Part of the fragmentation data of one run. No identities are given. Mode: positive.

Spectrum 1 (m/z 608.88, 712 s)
  90.98 | 22
  135.00 | 24
  158.97 | 14
  197.97 | 13
  200.95 | 100
  226.95 | 48
  243.94 | 15
  268.94 | 21
  270.12 | 11
  270.98 | 12
  336.92 | 20
  338.95 | 11
  340.90 | 12
  355.07 | 14
  378.93 | 13
  404.92 | 15
  419.21 | 11
  606.69 | 12

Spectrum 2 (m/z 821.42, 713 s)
  135.00 | 10
  158.97 | 14
  226.95 | 48
  226.98 | 10
  236.97 | 9
  257.93 | 15
  270.98 | 10
  352.89 | 10
  404.93 | 18
  498.89 | 12
  608.88 | 16
  647.50 | 10
  682.91 | 13
  685.43 | 100
  686.44 | 34
  687.45 | 12
  696.82 | 12
  729.83 | 10

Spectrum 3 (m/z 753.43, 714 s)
  129.99 | 9
  158.96 | 17
  226.95 | 39
  265.96 | 16
  270.98 | 17
  336.93 | 14
  362.92 | 8
  366.91 | 10
  431.92 | 8
  614.13 | 9
  676.84 | 8
  685.43 | 100
  686.44 | 70
  687.44 | 10
  709.38 | 11
  711.36 | 9
  712.40 | 10
  713.40 | 9

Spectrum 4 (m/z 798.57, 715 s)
  117.05 | 11
  130.99 | 11
  133.09 | 12
  136.11 | 100
  137.12 | 28
  150.98 | 11
  200.95 | 12
  226.95 | 59
  276.94 | 12
  362.93 | 36
  420.89 | 12
  462.89 | 11
  507.11 | 12
  616.93 | 12
  685.44 | 18
  710.87 | 11
  729.56 | 11
  796.74 | 12

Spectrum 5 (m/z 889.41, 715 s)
  125.02 | 10
  158.97 | 18
  200.95 | 12
  226.95 | 100
  227.48 | 8
  244.93 | 8
  294.95 | 7
  336.93 | 10
  342.86 | 9
  362.95 | 9
  401.94 | 9
  422.88 | 7
  447.91 | 11
  464.90 | 9
  558.87 | 8
  614.81 | 8
  685.43 | 11
  799.82 | 8

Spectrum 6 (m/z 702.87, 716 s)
  158.97 | 24
  226.95 | 100
  227.96 | 10
  294.94 | 16
  362.93 | 18
  364.93 | 6
  430.91 | 11
  498.89 | 5
  685.44 | 6

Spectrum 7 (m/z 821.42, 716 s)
  161.10 | 16
  226.95 | 30
  242.93 | 16
  256.97 | 15
  336.93 | 14
  352.90 | 15
  362.91 | 17
  363.93 | 14
  369.90 | 14
  488.35 | 20
  490.06 | 19
  517.92 | 17
  540.89 | 19
  566.89 | 18
  608.89 | 15
  665.01 | 15
  685.44 | 100
  686.44 | 48

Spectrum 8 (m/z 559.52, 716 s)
  63.22 | 13
  128.96 | 20
  135.00 | 17
  158.96 | 14
  174.93 | 14
  200.95 | 15
  216.92 | 20
  218.92 | 13
  226.95 | 40
  227.96 | 23
  273.02 | 17
  288.16 | 14
  330.89 | 15
  386.20 | 16
  489.21 | 14
  557.45 | 14
  559.40 | 18
  559.52 | 100

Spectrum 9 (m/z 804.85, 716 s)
  158.97 | 19
  226.95 | 100
  294.94 | 18
  352.90 | 18
  363.93 | 15
  406.95 | 17
  413.28 | 15
  430.91 | 40
  447.38 | 17
  498.91 | 35
  513.95 | 14
  567.88 | 17
  611.13 | 19
  634.88 | 17
  667.88 | 15
  681.82 | 17
  702.85 | 16
  706.85 | 15

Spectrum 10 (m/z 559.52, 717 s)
  140.14 | 17
  158.96 | 33
  200.95 | 41
  207.13 | 20
  216.92 | 19
  218.92 | 17
  219.06 | 19
  223.13 | 15
  226.95 | 56
  289.91 | 21
  290.16 | 18
  297.14 | 17
  352.89 | 15
  352.94 | 18
  357.14 | 20
  484.37 | 16
  559.38 | 15
  559.52 | 100

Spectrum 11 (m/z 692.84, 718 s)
  158.96 | 23
  200.95 | 36
  216.92 | 33
  226.95 | 100
  239.96 | 14
  251.13 | 15
  265.97 | 30
  286.96 | 14
  294.94 | 20
  352.90 | 29
  362.93 | 15
  394.88 | 15
  404.92 | 21
  420.88 | 25
  421.87 | 14
  474.95 | 15
  491.02 | 14
  546.85 | 16

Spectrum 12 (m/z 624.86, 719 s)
  129.99 | 23
  135.00 | 21
  158.96 | 33
  178.92 | 15
  200.95 | 30
  216.93 | 38
  218.92 | 59
  226.95 | 100
  228.95 | 23
  270.98 | 24
  298.92 | 17
  336.94 | 24
  354.89 | 16
  378.90 | 16
  380.86 | 20
  397.35 | 15
  434.90 | 19
  621.33 | 16

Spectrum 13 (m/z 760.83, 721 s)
  216.93 | 20
  226.91 | 21
  226.95 | 100
  242.93 | 24
  362.93 | 77
  404.94 | 24
  418.92 | 24
  420.89 | 76
  421.89 | 30
  430.91 | 40
  486.92 | 21
  488.87 | 32
  489.89 | 29
  556.86 | 31
  558.86 | 35
  626.85 | 21
  719.84 | 20
  758.53 | 27

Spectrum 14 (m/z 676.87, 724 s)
  158.96 | 38
  200.95 | 48
  226.96 | 59
  265.97 | 31
  270.98 | 32
  286.95 | 21
  336.93 | 100
  337.94 | 37
  352.89 | 32
  362.92 | 27
  404.91 | 83
  430.91 | 28
  469.92 | 25
  472.91 | 90
  530.95 | 22
  540.89 | 32
  634.88 | 34
  673.62 | 21

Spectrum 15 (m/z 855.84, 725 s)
  90.98 | 20
  158.96 | 19
  208.97 | 20
  226.95 | 100
  227.96 | 22
  243.95 | 20
  310.92 | 17
  362.93 | 53
  409.13 | 18
  430.92 | 51
  446.90 | 31
  447.91 | 49
  469.87 | 18
  498.88 | 24
  514.89 | 24
  630.82 | 17
  716.67 | 17
  808.99 | 17

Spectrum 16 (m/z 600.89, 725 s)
  158.97 | 25
  200.95 | 14
  226.95 | 100
  226.99 | 18
  256.96 | 15
  280.27 | 15
  294.93 | 19
  326.90 | 15
  362.93 | 54
  396.89 | 14
  430.91 | 23
  430.98 | 15
  437.17 | 28
  438.18 | 16
  467.22 | 16
  498.90 | 43
  598.37 | 18
  599.39 | 18

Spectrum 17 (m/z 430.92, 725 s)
  90.98 | 18
  91.98 | 6
  95.09 | 6
  158.96 | 100
  159.97 | 6
  160.96 | 6
  176.98 | 7
  182.97 | 4
  226.95 | 21
  227.97 | 7
  236.13 | 6
  311.29 | 7
  312.19 | 6
  312.29 | 5
  428.29 | 5
  429.32 | 9
  431.23 | 4
  431.24 | 5

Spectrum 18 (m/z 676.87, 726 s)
  129.99 | 14
  158.96 | 21
  200.95 | 99
  201.96 | 26
  226.95 | 100
  230.94 | 16
  265.96 | 49
  266.96 | 17
  268.94 | 36
  270.98 | 17
  334.98 | 18
  336.93 | 37
  337.93 | 14
  348.21 | 15
  404.92 | 25
  494.82 | 14
  583.89 | 15
  674.44 | 15

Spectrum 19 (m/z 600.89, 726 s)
  135.00 | 17
  158.97 | 31
  200.95 | 19
  226.95 | 100
  227.01 | 25
  227.95 | 17
  229.04 | 18
  229.61 | 19
  294.95 | 27
  348.58 | 24
  362.93 | 33
  397.22 | 19
  430.92 | 64
  431.92 | 36
  453.33 | 17
  499.91 | 17
  566.89 | 33
  600.50 | 18

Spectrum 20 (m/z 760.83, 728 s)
  90.98 | 16
  216.92 | 38
  226.95 | 100
  227.96 | 15
  265.96 | 15
  294.94 | 29
  336.93 | 21
  338.94 | 16
  352.90 | 25
  362.93 | 22
  416.98 | 16
  420.89 | 33
  422.89 | 19
  430.92 | 15
  432.62 | 19
  525.84 | 16
  540.87 | 15
  600.87 | 15

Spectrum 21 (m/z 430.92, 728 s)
  58.60 | 5
  90.98 | 10
  151.12 | 4
  153.09 | 5
  158.96 | 100
  159.97 | 6
  176.97 | 4
  181.04 | 4
  225.07 | 4
  226.95 | 31
  227.95 | 5
  233.12 | 4
  250.13 | 5
  283.11 | 4
  311.29 | 5
  312.30 | 12
  371.23 | 4
  428.31 | 6

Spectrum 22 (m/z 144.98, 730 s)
  103.96 | 100
  104.94 | 6
  105.95 | 52
  121.97 | 55
  122.04 | 5
  123.96 | 43
  131.96 | 41
  132.07 | 17
  133.96 | 24
  135.63 | 7
  138.89 | 5
  138.95 | 5

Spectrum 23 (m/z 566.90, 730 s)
  158.96 | 45
  226.95 | 100
  227.96 | 11
  294.94 | 7

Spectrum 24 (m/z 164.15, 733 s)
  93.07 | 9
  103.05 | 8
  104.06 | 7
  106.07 | 9
  107.08 | 14
  109.07 | 7
  120.08 | 22
  121.09 | 14
  122.10 | 8
  134.10 | 92
  135.10 | 100
  136.11 | 12
  136.72 | 7
  137.13 | 8
  148.11 | 32
  149.12 | 25
  150.12 | 9
  164.14 | 11

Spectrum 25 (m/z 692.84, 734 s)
  140.96 | 12
  158.97 | 12
  200.95 | 21
  216.92 | 13
  218.92 | 24
  226.95 | 100
  270.98 | 25
  294.94 | 26
  301.15 | 14
  335.22 | 13
  352.90 | 22
  358.87 | 15
  404.92 | 14
  422.89 | 12
  430.90 | 23
  467.30 | 13
  472.90 | 18
  690.19 | 14

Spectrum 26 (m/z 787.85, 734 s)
  132.99 | 23
  158.97 | 41
  191.07 | 28
  226.95 | 100
  242.93 | 29
  242.95 | 21
  256.96 | 24
  294.93 | 28
  310.94 | 21
  336.93 | 28
  362.93 | 30
  379.91 | 23
  380.96 | 22
  404.92 | 25
  446.93 | 23
  447.90 | 29
  448.93 | 28
  582.87 | 24

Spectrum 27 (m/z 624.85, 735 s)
  135.00 | 17
  135.05 | 15
  158.96 | 18
  200.95 | 27
  216.01 | 19
  216.92 | 30
  226.95 | 100
  255.22 | 14
  295.95 | 15
  308.90 | 17
  340.89 | 20
  344.92 | 15
  352.91 | 17
  362.93 | 16
  366.90 | 28
  621.65 | 16
  624.53 | 15
  624.63 | 16

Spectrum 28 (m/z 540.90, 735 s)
  135.00 | 11
  200.95 | 100
  202.95 | 13
  226.95 | 44
  265.97 | 12
  268.94 | 12
  270.98 | 13
  277.17 | 12
  336.92 | 57
  362.93 | 15
  365.08 | 13
  378.92 | 14
  404.91 | 13
  404.94 | 14
  414.49 | 13
  475.40 | 14
  538.28 | 13
  538.62 | 12

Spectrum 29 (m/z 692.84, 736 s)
  149.02 | 18
  158.96 | 27
  162.06 | 15
  216.92 | 47
  218.93 | 15
  226.95 | 100
  227.95 | 30
  283.07 | 16
  294.94 | 35
  298.92 | 16
  334.16 | 16
  352.90 | 26
  357.98 | 16
  362.93 | 36
  407.97 | 16
  421.91 | 16
  519.37 | 20
  570.86 | 22

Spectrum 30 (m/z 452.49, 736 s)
  123.11 | 11
  128.95 | 6
  177.94 | 8
  180.89 | 11
  199.70 | 6
  200.20 | 6
  200.56 | 10
  226.95 | 11
  230.93 | 7
  280.10 | 5
  283.19 | 9
  314.88 | 7
  355.20 | 10
  447.35 | 4
  448.71 | 10
  450.36 | 7
  452.31 | 10
  452.48 | 100

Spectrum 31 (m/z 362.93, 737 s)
  90.98 | 22
  144.09 | 11
  151.97 | 11
  158.96 | 100
  214.03 | 12
  226.95 | 40
  230.06 | 8
  232.06 | 10
  232.09 | 10
  233.08 | 15
  240.05 | 11
  249.16 | 11
  268.30 | 9
  270.31 | 12
  289.15 | 9
  359.99 | 12
  361.20 | 9
  363.25 | 19

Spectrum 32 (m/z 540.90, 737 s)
  129.99 | 14
  135.00 | 19
  197.07 | 17
  197.98 | 19
  200.95 | 100
  211.09 | 17
  218.92 | 21
  226.95 | 54
  255.05 | 16
  263.12 | 15
  265.96 | 36
  266.11 | 20
  268.96 | 16
  270.97 | 25
  286.31 | 19
  461.23 | 18
  474.83 | 15
  538.58 | 33

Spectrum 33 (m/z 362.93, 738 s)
  71.56 | 17
  90.98 | 21
  92.98 | 15
  158.96 | 100
  161.02 | 16
  176.98 | 13
  179.14 | 16
  219.86 | 11
  221.17 | 21
  226.95 | 48
  227.96 | 17
  230.06 | 11
  232.05 | 29
  240.05 | 12
  270.31 | 12
  293.18 | 14
  305.20 | 15
  363.25 | 37

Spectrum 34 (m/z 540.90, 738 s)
  129.98 | 14
  132.99 | 15
  135.00 | 25
  158.96 | 21
  197.98 | 11
  200.95 | 100
  202.99 | 12
  226.95 | 17
  250.18 | 11
  265.96 | 34
  270.98 | 16
  330.90 | 10
  336.93 | 11
  378.92 | 10
  510.83 | 13
  538.33 | 11
  538.60 | 12
  539.37 | 14

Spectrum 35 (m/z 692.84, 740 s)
  158.97 | 27
  226.95 | 100
  243.94 | 15
  244.97 | 16
  294.94 | 15
  352.90 | 35
  352.94 | 16
  362.93 | 42
  383.31 | 14
  404.91 | 14
  420.88 | 49
  422.89 | 41
  422.95 | 15
  430.92 | 19
  502.89 | 17
  557.12 | 17
  566.90 | 14
  689.57 | 17

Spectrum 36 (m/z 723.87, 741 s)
  118.97 | 18
  135.00 | 18
  158.96 | 17
  158.98 | 24
  200.96 | 18
  226.95 | 100
  243.25 | 23
  294.96 | 23
  315.04 | 18
  362.93 | 70
  380.95 | 22
  404.97 | 20
  430.91 | 29
  634.89 | 19
  652.59 | 19
  686.41 | 18
  697.82 | 19
  702.86 | 19

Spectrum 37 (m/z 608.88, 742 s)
  90.98 | 8
  158.97 | 7
  200.95 | 100
  203.07 | 9
  226.95 | 28
  249.08 | 7
  265.96 | 9
  270.98 | 17
  336.93 | 18
  337.94 | 9
  357.02 | 8
  382.98 | 8
  398.88 | 7
  411.15 | 9
  418.85 | 9
  533.36 | 9
  606.43 | 8
  607.33 | 9

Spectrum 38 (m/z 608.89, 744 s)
  90.98 | 11
  106.97 | 11
  132.99 | 10
  158.96 | 10
  200.95 | 100
  201.96 | 18
  226.95 | 34
  252.14 | 9
  265.96 | 24
  266.98 | 17
  310.93 | 9
  336.93 | 17
  355.06 | 9
  447.91 | 11
  523.42 | 10
  538.20 | 11
  605.50 | 9
  608.90 | 10

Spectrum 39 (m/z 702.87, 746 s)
  158.96 | 8
  226.95 | 100
  227.95 | 7
  294.94 | 8
  362.93 | 35
  430.91 | 22

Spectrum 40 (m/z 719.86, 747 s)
  226.95 | 100
  243.94 | 12
  265.97 | 16
  336.93 | 27
  350.89 | 15
  362.93 | 23
  379.92 | 17
  381.96 | 13
  401.95 | 14
  404.92 | 12
  418.87 | 13
  430.90 | 14
  434.88 | 13
  442.28 | 12
  450.87 | 12
  465.23 | 14
  468.16 | 13
  470.38 | 13

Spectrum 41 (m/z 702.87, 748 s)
  158.96 | 16
  159.97 | 4
  226.95 | 100
  227.96 | 4
  294.94 | 19
  362.93 | 29
  363.93 | 4
  430.91 | 9
  566.87 | 4

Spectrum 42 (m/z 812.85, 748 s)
  150.13 | 100
  158.96 | 16
  226.95 | 82
  336.92 | 44
  342.06 | 16
  362.92 | 18
  363.91 | 16
  423.30 | 16
  430.92 | 38
  472.90 | 41
  500.92 | 18
  538.01 | 16
  539.23 | 16
  540.89 | 60
  608.88 | 36
  676.87 | 21
  702.90 | 16
  749.53 | 16

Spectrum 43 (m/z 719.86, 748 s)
  101.48 | 21
  159.96 | 21
  200.95 | 30
  226.95 | 100
  228.96 | 17
  242.93 | 18
  243.03 | 17
  243.94 | 28
  294.94 | 28
  310.93 | 29
  346.33 | 24
  362.92 | 33
  376.94 | 17
  380.98 | 17
  404.92 | 17
  451.12 | 18
  472.90 | 17
  488.87 | 17

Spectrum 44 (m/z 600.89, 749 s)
  158.96 | 42
  159.97 | 16
  197.97 | 16
  200.96 | 31
  226.95 | 100
  227.95 | 15
  260.96 | 16
  270.98 | 18
  329.75 | 14
  336.92 | 17
  362.92 | 42
  363.93 | 15
  366.90 | 18
  378.92 | 15
  430.92 | 85
  453.36 | 18
  467.85 | 20
  498.91 | 21

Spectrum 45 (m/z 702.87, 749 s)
  158.96 | 17
  226.95 | 100
  227.95 | 9
  294.94 | 7
  362.93 | 31
  430.92 | 12

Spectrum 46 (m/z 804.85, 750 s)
  158.97 | 19
  200.95 | 34
  226.95 | 100
  265.96 | 44
  276.93 | 18
  294.95 | 22
  362.92 | 47
  430.92 | 31
  469.92 | 16
  530.85 | 19
  532.84 | 18
  532.88 | 18
  533.01 | 19
  540.88 | 16
  566.88 | 27
  601.21 | 18
  634.88 | 27
  671.07 | 15

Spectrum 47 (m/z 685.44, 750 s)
  137.13 | 15
  155.07 | 20
  167.72 | 15
  169.05 | 14
  200.95 | 14
  226.95 | 100
  242.92 | 13
  274.18 | 17
  319.18 | 15
  362.93 | 32
  394.88 | 14
  396.88 | 13
  430.91 | 21
  514.91 | 30
  565.96 | 13
  624.82 | 13
  685.43 | 30
  685.72 | 14

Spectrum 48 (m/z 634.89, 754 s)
  158.96 | 16
  226.95 | 100
  227.95 | 7
  228.96 | 6
  294.94 | 5
  362.93 | 12
  430.92 | 6

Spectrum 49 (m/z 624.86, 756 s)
  135.00 | 13
  158.96 | 42
  159.01 | 14
  200.95 | 32
  216.93 | 18
  218.92 | 14
  219.43 | 12
  226.95 | 100
  263.12 | 11
  332.26 | 16
  336.92 | 12
  339.92 | 12
  341.35 | 14
  350.94 | 12
  362.93 | 13
  366.91 | 11
  378.90 | 11
  420.86 | 12

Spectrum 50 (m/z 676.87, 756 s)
  132.99 | 14
  158.96 | 16
  179.11 | 18
  200.95 | 38
  200.98 | 16
  226.95 | 43
  270.98 | 39
  294.95 | 22
  336.93 | 100
  337.94 | 16
  362.92 | 27
  401.94 | 21
  404.92 | 55
  447.90 | 22
  472.90 | 56
  566.89 | 15
  651.86 | 15
  674.45 | 17

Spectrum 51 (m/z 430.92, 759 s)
  90.98 | 10
  92.98 | 5
  158.96 | 100
  158.99 | 7
  160.97 | 5
  161.01 | 4
  181.10 | 4
  226.95 | 33
  295.09 | 4
  311.30 | 10
  429.32 | 6
  431.26 | 4

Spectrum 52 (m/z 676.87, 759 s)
  158.97 | 34
  200.95 | 40
  226.95 | 94
  227.95 | 24
  265.96 | 53
  294.21 | 23
  336.93 | 74
  337.93 | 28
  362.94 | 33
  404.91 | 65
  406.95 | 35
  430.91 | 26
  469.92 | 24
  472.90 | 100
  473.91 | 25
  474.92 | 45
  540.88 | 25
  605.91 | 22

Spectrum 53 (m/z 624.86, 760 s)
  106.25 | 16
  158.97 | 43
  159.96 | 20
  216.92 | 46
  226.95 | 100
  227.96 | 36
  230.94 | 17
  298.92 | 20
  336.93 | 24
  352.91 | 16
  418.99 | 18
  420.89 | 20
  435.90 | 18
  439.19 | 18
  474.99 | 17
  556.32 | 16
  621.35 | 20
  622.00 | 17

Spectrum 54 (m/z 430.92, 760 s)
  90.98 | 15
  90.99 | 8
  91.98 | 6
  158.96 | 100
  159.54 | 4
  159.97 | 7
  160.97 | 6
  171.12 | 10
  226.95 | 37
  227.96 | 7
  228.08 | 6
  311.29 | 9
  363.25 | 7
  390.23 | 6
  429.23 | 5
  431.26 | 6

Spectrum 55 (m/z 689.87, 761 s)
  135.01 | 11
  158.96 | 22
  216.92 | 27
  226.95 | 100
  265.96 | 15
  270.98 | 12
  336.93 | 20
  338.98 | 13
  352.89 | 13
  362.93 | 32
  385.26 | 12
  400.91 | 12
  458.94 | 13
  472.90 | 19
  540.90 | 11
  542.92 | 12
  619.52 | 21
  686.44 | 14

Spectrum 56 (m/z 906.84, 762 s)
  158.96 | 8
  226.95 | 39
  227.17 | 5
  294.94 | 20
  362.93 | 34
  430.91 | 100
  431.91 | 7
  432.92 | 7
  498.90 | 42
  499.90 | 7
  499.92 | 8
  500.91 | 6
  503.44 | 6
  503.81 | 8
  566.89 | 27
  567.90 | 7
  634.88 | 30
  702.86 | 11

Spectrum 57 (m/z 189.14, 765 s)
  106.29 | 5
  114.28 | 19
  134.10 | 100
  135.11 | 18
  142.24 | 7
  146.10 | 18
  148.11 | 18
  149.12 | 32
  150.12 | 15
  173.10 | 9
  173.12 | 22
  174.12 | 31
  175.12 | 14
  185.11 | 11
  189.14 | 16

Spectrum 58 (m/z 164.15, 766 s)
  96.46 | 6
  103.24 | 6
  105.06 | 6
  107.07 | 8
  108.08 | 5
  117.06 | 6
  119.07 | 6
  120.08 | 23
  121.09 | 15
  122.10 | 8
  133.08 | 6
  134.10 | 45
  135.10 | 100
  136.11 | 12
  148.11 | 7
  149.12 | 21
  150.12 | 6
  164.14 | 13

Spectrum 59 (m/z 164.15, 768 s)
  91.06 | 6
  106.07 | 10
  120.08 | 30
  121.09 | 14
  122.00 | 5
  130.06 | 6
  132.08 | 6
  133.08 | 6
  134.10 | 54
  135.11 | 100
  136.11 | 7
  136.24 | 6
  146.08 | 4
  147.09 | 6
  148.11 | 36
  149.12 | 27
  162.13 | 7
  164.14 | 17

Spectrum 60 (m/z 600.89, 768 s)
  158.96 | 44
  200.95 | 31
  217.92 | 18
  226.95 | 100
  227.22 | 20
  227.95 | 20
  263.13 | 21
  268.96 | 17
  326.91 | 32
  336.92 | 24
  362.93 | 71
  394.86 | 17
  397.24 | 16
  409.24 | 17
  430.92 | 30
  433.91 | 18
  498.90 | 18
  570.85 | 17

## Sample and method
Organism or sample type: Acropora yongei
Acquired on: maXis
This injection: material: coral tissue extract; extract: 70% methanol; method: C18 UPLC, positive ESI, maXis Q-TOF
Dataset: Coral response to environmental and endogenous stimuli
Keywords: coral, bleaching, growth, ontogeny
